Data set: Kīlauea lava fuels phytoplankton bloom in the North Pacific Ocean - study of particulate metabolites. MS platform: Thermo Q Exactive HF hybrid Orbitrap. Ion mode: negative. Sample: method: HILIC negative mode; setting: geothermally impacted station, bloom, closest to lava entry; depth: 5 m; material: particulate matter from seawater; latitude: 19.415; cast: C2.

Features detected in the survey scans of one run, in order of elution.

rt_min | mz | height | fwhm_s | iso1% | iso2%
13.67 | 133.017 | 7.5e4 | 25 | - | -
13.69 | 118.965 | 1.5e5 | 15 | - | -
13.69 | 61.036 | 1.3e5 | 10 | - | -
13.69 | 225.796 | 7.5e4 | 13 | - | -
13.69 | 134.981 | 7.0e4 | 24 | - | -
13.71 | 103.039 | 7.8e4 | 29 | - | -
13.71 | 678.098 | 6.3e4 | 6 | - | -
13.72 | 188.954 | 1.4e5 | 21 | - | -
13.72 | 137.940 | 7.8e4 | 13 | - | -
13.72 | 233.155 | 7.7e4 | 9 | - | -
13.72 | 252.884 | 7.3e4 | 16 | - | -
13.72 | 221.801 | 7.1e4 | 12 | - | -
13.74 | 75.008 | 1.5e5 | 151 | - | -
13.74 | 227.781 | 1.3e5 | 19 | - | -
13.77 | 274.991 | 7.5e4 | 8 | - | -
13.79 | 94.956 | 7.4e4 | 10 | - | -
13.79 | 181.014 | 7.3e4 | 10 | - | -
13.80 | 87.008 | 7.3e4 | 13 | - | -
13.80 | 88.003 | 7.0e4 | 7 | - | -
13.83 | 291.869 | 9.2e4 | 54 | - | -
13.83 | 208.950 | 7.1e4 | 17 | - | -
13.85 | 283.630 | 7.2e4 | 53 | - | -
13.87 | 609.178 | 1.9e5 | 15 | - | -
13.87 | 283.880 | 1.2e5 | 45 | - | -
13.87 | 211.282 | 7.5e4 | 11 | - | -
13.87 | 176.817 | 5.5e4 | 15 | - | -
13.88 | 170.990 | 4.4e4 | 5 | - | -
13.93 | 60.974 | 8.3e4 | 8 | - | -
13.93 | 184.938 | 5.9e4 | 19 | - | -
13.95 | 60.957 | 1.3e5 | 15 | - | -
13.96 | 132.983 | 2.3e5 | 63 | - | -
13.96 | 385.050 | 2.2e5 | 9 | - | -
13.96 | 60.980 | 1.1e5 | 25 | - | -
13.96 | 150.959 | 9.8e4 | 28 | - | -
13.96 | 312.876 | 7.0e4 | 5 | - | -
13.96 | 145.013 | 6.3e4 | 8 | - | -
13.99 | 198.968 | 1.2e5 | 9 | - | -
13.99 | 169.098 | 6.3e4 | 15 | - | -
13.99 | 105.935 | 6.3e4 | 6 | - | -
14.01 | 103.998 | 3.2e5 | 42 | - | -
14.01 | 157.123 | 2.6e5 | 186 | - | -
14.01 | 213.074 | 2.3e5 | 10 | - | -
14.01 | 226.054 | 1.9e5 | 30 | - | -
14.01 | 171.138 | 1.2e5 | 23 | - | -
14.01 | 172.976 | 6.6e4 | 9 | - | -
14.03 | 61.002 | 3.3e5 | 5 | - | -
14.03 | 60.967 | 1.6e5 | 24 | - | -
14.03 | 212.834 | 1.3e5 | 49 | - | -
14.03 | 94.963 | 9.8e4 | 48 | - | -
14.03 | 88.003 | 6.4e4 | 6 | - | -
14.03 | 111.019 | 6.4e4 | 12 | - | -
14.04 | 208.950 | 8.2e4 | 18 | - | -
14.04 | 133.017 | 8.0e4 | 39 | - | -
14.04 | 99.925 | 7.4e4 | 20 | - | -
14.04 | 64.000 | 7.2e4 | 16 | - | -
14.04 | 117.928 | 7.1e4 | 25 | - | -
14.06 | 87.044 | 2.1e5 | 206 | - | -
14.07 | 206.952 | 2.7e5 | 93 | - | -
14.07 | 256.891 | 1.8e5 | 55 | - | -
14.07 | 61.028 | 1.0e5 | 9 | - | -
14.07 | 85.028 | 8.9e4 | 22 | - | -
14.07 | 115.003 | 6.4e4 | 6 | - | -
14.09 | 60.869 | 3.6e5 | 18 | - | -
14.09 | 227.781 | 1.2e5 | 8 | - | -
14.10 | 238.908 | 1.1e5 | 33 | - | -
14.10 | 134.981 | 7.8e4 | 23 | - | -
14.12 | 107.035 | 3.0e5 | 6 | - | -
14.12 | 83.024 | 2.6e5 | 10 | - | -
14.12 | 60.967 | 2.4e5 | 12 | - | -
14.12 | 109.040 | 1.9e5 | 5 | - | -
14.12 | 241.895 | 1.2e5 | 22 | - | -
14.14 | 314.882 | 2.0e5 | 7 | - | -
14.14 | 61.027 | 1.8e5 | 26 | - | -
14.14 | 76.990 | 1.6e5 | 100 | - | -
14.14 | 114.901 | 6.9e4 | 8 | - | -
14.14 | 222.915 | 6.8e4 | 10 | - | -
14.15 | 60.871 | 3.6e5 | 6 | - | -
14.15 | 222.930 | 3.2e5 | 101 | - | -
14.15 | 156.942 | 2.2e5 | 93 | - | -
14.17 | 60.974 | 1.3e5 | 24 | - | -
14.17 | 221.801 | 8.2e4 | 14 | - | -
14.17 | 150.937 | 6.9e4 | 12 | - | -
14.17 | 211.282 | 5.8e4 | 7 | - | -
14.18 | 133.984 | 7.0e4 | 21 | - | -
14.18 | 306.900 | 6.0e4 | 6 | - | -
14.20 | 61.009 | 9.7e4 | 36 | - | -
14.20 | 112.998 | 5.6e4 | 6 | - | -
14.20 | 180.958 | 5.3e4 | 8 | - | -
14.21 | 143.107 | 2.1e5 | 53 | - | -
14.21 | 136.891 | 8.7e4 | 19 | - | -
14.23 | 176.956 | 1.0e5 | 66 | - | -
14.23 | 280.906 | 8.8e4 | 22 | - | -
14.25 | 61.010 | 1.2e5 | 15 | - | -
14.25 | 60.974 | 1.0e5 | 14 | - | -
14.25 | 207.953 | 9.8e4 | 10 | - | -
14.25 | 103.039 | 9.1e4 | 13 | - | -
14.25 | 94.956 | 6.1e4 | 9 | - | -
14.26 | 339.905 | 3.6e5 | 41 | - | -
14.26 | 214.933 | 1.2e5 | 15 | - | -
14.26 | 223.798 | 1.0e5 | 9 | - | -
